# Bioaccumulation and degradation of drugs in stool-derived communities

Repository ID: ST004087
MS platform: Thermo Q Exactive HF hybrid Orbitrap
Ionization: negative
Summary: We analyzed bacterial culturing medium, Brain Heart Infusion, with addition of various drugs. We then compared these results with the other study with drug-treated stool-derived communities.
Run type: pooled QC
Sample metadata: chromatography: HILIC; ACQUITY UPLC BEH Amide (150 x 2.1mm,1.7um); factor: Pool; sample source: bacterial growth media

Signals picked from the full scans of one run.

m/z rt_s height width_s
393.188 155 3.1e5 4
352.151 155 3.0e5 3
207.050 155 2.8e5 3
438.210 155 2.7e5 2
213.088 155 2.4e5 2
146.081 155 2.1e5 9
401.205 155 2.0e5 9
247.093 155 1.9e5 2
218.117 155 1.9e5 3
349.125 155 1.6e5 2
287.088 155 1.4e5 4
175.024 156 1.4e6 2
682.379 156 1.3e6 2
354.131 156 8.4e5 2
275.089 156 8.0e5 2
271.990 156 6.7e5 1
583.310 156 6.5e5 2
152.986 156 5.8e5 2
470.190 156 3.7e5 2
246.062 156 2.5e5 3
90.987 156 1.2e5 9
205.065 156 9.9e5 2
666.347 156 9.8e5 2
129.018 156 8.4e5 3
85.028 156 7.1e5 3
187.941 156 6.5e5 3
774.332 156 5.1e5 2
112.011 156 4.5e5 2
319.171 156 2.8e5 4
343.199 156 2.6e5 3
376.155 156 1.5e5 3
640.332 156 1.4e6 2
188.092 156 1.1e6 4
302.172 156 9.1e5 5
353.157 156 8.9e5 2
228.062 156 6.7e5 2
435.200 156 6.3e5 2
704.310 156 6.2e5 2
292.130 156 5.3e5 2
335.146 156 4.5e5 2
129.102 156 3.7e5 2
132.066 156 3.5e5 2
241.081 156 3.3e5 2
286.104 156 3.2e5 3
452.252 156 3.1e5 2
441.255 156 2.9e5 2
445.231 156 2.7e5 6
371.194 156 2.4e5 3
110.986 156 1.6e5 3
124.040 156 1.3e5 4
447.192 157 1.1e6 2
576.235 157 6.9e5 2
333.973 157 3.5e5 2
327.118 157 3.1e5 2
233.078 157 2.4e5 2
473.153 157 2.2e5 2
311.050 157 2.2e5 2
399.272 157 2.2e5 3
60.765 157 1.7e5 2
244.059 157 1.4e5 2
431.142 157 1.2e6 2
351.105 157 7.0e5 2
329.060 157 6.4e5 2
261.073 157 4.9e5 2
104.034 157 4.3e5 3
407.167 157 2.9e5 3
373.123 157 2.6e5 2
283.055 157 2.3e5 2
359.055 157 2.3e5 2
64.782 157 2.3e5 4
60.766 157 2.1e5 2
385.257 157 1.9e5 2
395.167 157 1.4e5 2
289.937 157 1.3e5 2
475.205 158 7.6e5 2
433.194 158 4.2e5 2
64.783 158 2.3e5 4
190.928 158 2.1e5 17
245.078 158 1.9e5 10
171.077 158 1.7e5 2
274.130 158 1.7e5 2
275.071 158 6.1e5 3
854.428 158 4.0e5 2
406.183 158 2.6e5 3
331.113 159 5.9e5 3
435.246 159 4.0e5 2
576.272 159 3.5e5 2
310.097 159 3.3e5 5
242.126 159 3.0e5 2
277.123 159 2.2e5 3
327.167 159 1.3e5 3
88.039 159 8.3e5 2
395.131 159 8.0e5 2
355.199 159 5.3e5 2
121.029 159 3.6e5 23
353.049 159 3.1e5 2
439.194 159 2.7e5 2
372.140 159 2.1e5 5
156.066 159 1.2e6 2
438.210 159 1.1e6 2
354.141 159 1.0e6 2
387.061 159 9.8e5 2
209.066 159 9.2e5 4
281.114 159 9.2e5 2
436.157 159 8.5e5 2
191.002 159 5.7e5 2
163.024 159 4.1e5 3
341.183 159 2.8e5 3
510.231 159 2.8e5 2
171.040 159 2.7e5 2
202.072 159 2.7e5 2
219.051 159 2.7e5 2
215.114 159 2.6e5 2
472.241 159 2.5e5 4
202.035 159 2.4e5 2
468.220 159 2.4e5 4
245.183 159 2.2e5 2
276.073 159 2.2e5 6
365.156 159 1.9e5 3
526.252 159 1.8e5 2
241.119 159 1.3e5 5
191.029 160 1.4e6 5
87.008 160 1.4e6 5
360.178 160 1.3e6 2
316.115 160 1.3e6 2
348.124 160 1.1e6 2
227.104 160 1.1e6 2
278.125 160 1.0e6 4
229.046 160 9.9e5 2
278.981 160 9.5e5 2
131.034 160 6.4e5 2
329.183 160 6.3e5 2
424.032 160 6.0e5 2
332.183 160 4.7e5 2
314.100 160 4.4e5 2
454.204 160 3.6e5 3
272.089 160 3.3e5 1
357.251 160 3.3e5 2
144.029 160 3.2e5 4
275.089 160 3.1e5 3
385.173 160 3.1e5 2
89.779 160 2.9e5 2
367.105 160 2.8e5 2
324.093 160 2.8e5 2
529.263 160 2.7e5 3
443.215 160 2.5e5 4
218.103 160 2.4e5 2
89.781 160 2.2e5 2
357.104 160 2.0e5 2
502.252 160 1.2e5 8
230.067 160 1.3e6 2
525.231 160 1.1e6 2
424.194 160 1.1e6 3
626.298 160 9.1e5 2
330.077 160 8.0e5 2
262.087 160 8.0e5 2
470.152 160 7.8e5 2
410.130 160 7.7e5 2
196.072 160 7.3e5 2
130.050 160 6.1e5 4
458.189 160 6.0e5 2
522.231 160 5.9e5 2
265.094 160 5.5e5 2
498.231 160 5.1e5 2
417.199 160 4.2e5 2
338.136 160 3.9e5 2
131.045 160 3.8e5 2
333.016 160 3.7e5 2
284.045 160 3.7e5 2
440.081 160 3.7e5 2
283.152 160 3.5e5 1
484.215 160 3.4e5 2
243.018 160 3.2e5 2
431.215 160 3.2e5 3
486.258 160 2.8e5 3
447.210 160 2.6e5 3
261.979 160 2.4e5 3
269.051 160 2.4e5 2
178.384 160 2.4e5 3
317.045 160 2.3e5 4
496.216 160 1.9e5 2
225.007 160 1.9e5 3
222.007 160 1.9e5 2
251.077 160 1.8e5 3
221.066 160 1.7e5 3
233.971 160 1.7e5 2
504.148 161 1.2e6 2
345.104 161 1.2e6 2
279.099 161 1.1e6 2
560.241 161 9.3e5 2
446.142 161 6.5e5 2
284.137 161 5.8e5 2
155.046 161 4.2e5 3
371.266 161 4.1e5 4
298.070 161 3.8e5 1
289.141 161 3.7e5 4
272.078 161 3.4e5 1
306.113 161 3.0e5 3
234.062 161 2.8e5 4
573.268 161 2.8e5 3
